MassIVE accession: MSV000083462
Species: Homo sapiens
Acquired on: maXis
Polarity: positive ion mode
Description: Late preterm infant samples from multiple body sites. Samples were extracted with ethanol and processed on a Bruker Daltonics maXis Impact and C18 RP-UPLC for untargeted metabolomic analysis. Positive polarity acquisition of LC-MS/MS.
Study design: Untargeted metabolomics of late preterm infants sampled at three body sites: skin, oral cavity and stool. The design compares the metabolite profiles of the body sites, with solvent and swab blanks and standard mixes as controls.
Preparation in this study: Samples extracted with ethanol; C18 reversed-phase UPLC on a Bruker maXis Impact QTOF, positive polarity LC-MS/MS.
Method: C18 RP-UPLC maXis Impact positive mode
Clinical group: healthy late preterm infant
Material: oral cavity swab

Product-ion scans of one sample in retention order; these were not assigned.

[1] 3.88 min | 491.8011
(89.0628,759)
(133.0882,999)
(153.1295,194)
(177.1157,365)
(251.0813,183)
(283.1571,244)
(301.1001,203)
(303.1432,376)
(353.1340,229)
(489.2728,300)

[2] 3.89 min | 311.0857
(92.0515,244)
(108.0463,421)
(154.0638,98)
(155.0711,81)
(156.0139,394)
(156.0793,999)
(173.0605,76)
(218.0269,73)
(245.1067,96)
(311.0862,141)

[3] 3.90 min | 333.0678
(105.0358,299)
(119.0872,28)
(125.0613,30)
(149.0621,999)
(150.0659,123)
(181.0525,54)
(215.0240,38)

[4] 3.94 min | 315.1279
(95.0869,27)
(105.0352,330)
(106.0383,35)
(107.0511,200)
(133.0673,50)
(135.1172,46)
(145.1041,28)
(149.0620,999)
(150.0653,90)
(163.1141,85)

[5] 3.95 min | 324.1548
(105.0366,519)
(105.0737,234)
(123.0809,226)
(126.0554,306)
(135.0843,236)
(149.0589,247)
(195.1883,215)
(322.1704,228)
(322.2093,316)
(324.1536,999)

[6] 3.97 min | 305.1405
(79.0581,69)
(105.0355,98)
(109.0644,69)
(137.0622,195)
(137.0999,63)
(197.0173,192)
(215.0269,114)
(259.0893,165)
(277.1025,193)
(305.1397,999)

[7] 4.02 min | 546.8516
(89.0620,40)
(133.0895,80)
(233.0827,176)
(261.1031,80)
(335.1898,73)
(337.1103,999)
(337.1707,33)
(338.1117,213)
(339.1142,36)
(365.1408,40)

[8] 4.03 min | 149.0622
(77.0413,163)
(95.0514,318)
(105.0374,999)
(106.0424,54)
(149.0620,164)

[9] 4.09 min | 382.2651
(135.0822,32)
(151.1122,32)
(163.0763,36)
(179.1343,30)
(262.2200,58)
(290.2147,650)
(291.2201,103)
(308.2271,122)
(380.2169,78)
(382.2655,999)

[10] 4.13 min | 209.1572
(95.0507,128)
(95.0870,31)
(99.0471,31)
(105.0364,999)
(105.0717,65)
(149.0133,24)
(149.0626,479)
(149.0993,93)
(150.1030,27)
(151.0775,26)

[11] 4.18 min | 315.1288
(105.0356,373)
(106.0398,23)
(149.0625,999)
(150.0659,101)

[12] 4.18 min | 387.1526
(153.0930,704)
(167.0739,948)
(195.0714,376)
(233.0692,406)
(277.0918,471)
(305.0870,999)
(309.1189,400)
(319.1000,447)
(323.0941,359)
(337.1108,539)

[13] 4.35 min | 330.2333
(105.0359,244)
(125.0621,341)
(127.1139,158)
(149.0624,999)
(155.1093,87)
(163.1149,163)
(181.1255,140)
(191.1086,170)
(209.1209,708)
(295.1978,85)

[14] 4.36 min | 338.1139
(95.0518,58)
(105.0349,51)
(107.0891,56)
(151.0756,47)
(153.0909,43)
(167.0733,48)
(289.0990,56)
(335.1881,362)
(336.1924,999)
(338.1153,97)

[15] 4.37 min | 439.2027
(171.0948,135)
(233.0825,176)
(245.1414,84)
(249.0681,98)
(378.2709,177)
(419.2838,74)
(436.2473,221)
(437.2589,523)
(437.2960,999)
(439.2031,572)

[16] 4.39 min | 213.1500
(77.0423,29)
(91.0569,41)
(95.0513,152)
(97.0682,24)
(105.0357,999)
(106.0390,67)
(107.0883,33)
(149.0624,313)
(150.0667,40)
(193.0455,29)

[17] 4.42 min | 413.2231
(99.0466,80)
(107.0884,77)
(137.0625,77)
(149.0982,81)
(209.1206,103)
(291.1205,105)
(351.1480,174)
(411.1718,97)
(411.2040,102)
(413.2223,999)

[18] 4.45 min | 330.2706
(105.0354,363)
(144.1414,226)
(149.0629,999)
(150.0665,100)
(168.9975,50)
(184.1366,98)
(209.0314,68)
(215.0283,42)
(235.0951,44)
(253.0224,44)

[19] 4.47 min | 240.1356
(77.0410,29)
(95.0514,62)
(105.0363,999)
(106.0395,103)
(163.0786,183)
(164.0827,22)

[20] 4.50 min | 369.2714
(93.0721,77)
(95.0887,64)
(107.0874,83)
(109.1035,74)
(133.1043,62)
(151.0415,60)
(151.1151,119)
(163.1146,67)
(277.2207,120)
(367.2159,999)

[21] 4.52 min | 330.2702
(81.0723,73)
(93.0720,52)
(105.0361,359)
(149.0634,958)
(150.0652,60)
(156.1779,75)
(158.1579,999)
(159.1613,92)
(209.0301,69)
(253.0227,83)

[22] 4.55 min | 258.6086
(95.0519,56)
(105.0362,999)
(106.0397,92)
(160.9938,104)
(163.0789,336)
(179.0053,242)
(197.0163,478)
(215.0273,744)
(216.0311,72)
(233.0364,48)

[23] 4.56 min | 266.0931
(105.0355,999)
(130.9832,91)
(148.9919,133)
(150.9878,639)
(163.0790,92)
(168.9977,391)
(191.0195,121)
(209.0295,295)
(212.9898,110)
(253.0209,278)

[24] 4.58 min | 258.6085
(95.0503,45)
(105.0365,999)
(106.0391,83)
(160.9922,58)
(163.0791,306)
(164.0824,45)
(179.0056,102)
(197.0169,274)
(215.0280,348)
(229.0422,31)

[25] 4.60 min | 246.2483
(88.0793,146)
(93.0727,65)
(105.0366,158)
(106.0881,115)
(179.0047,67)
(197.0150,182)
(215.0295,226)
(228.2356,232)
(229.2403,77)
(246.2483,999)

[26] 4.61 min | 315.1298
(105.0362,406)
(149.0628,999)
(150.0657,122)
(197.0146,27)
(209.0634,74)
(210.0691,25)
(215.0263,38)

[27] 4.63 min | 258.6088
(105.0364,763)
(160.9947,166)
(163.0791,244)
(179.0055,380)
(191.0630,55)
(197.0166,667)
(198.0197,72)
(215.0274,999)
(216.0303,84)
(233.0366,77)

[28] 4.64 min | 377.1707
(105.0361,239)
(179.0059,224)
(197.0163,468)
(197.0879,253)
(206.0930,126)
(209.0736,123)
(215.0275,713)
(258.1073,999)
(295.0915,535)
(313.1026,283)

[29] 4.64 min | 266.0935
(105.0366,522)
(134.9927,106)
(148.9920,129)
(150.9874,999)
(168.9984,545)
(207.0356,85)
(209.0309,337)
(212.9896,340)
(231.0008,147)
(253.0218,398)

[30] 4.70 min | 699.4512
(269.1108,29)
(287.1238,32)
(351.1913,34)
(353.2396,44)
(367.2162,60)
(369.2020,344)
(370.2052,57)
(387.2135,999)
(388.2153,203)
(699.4526,111)
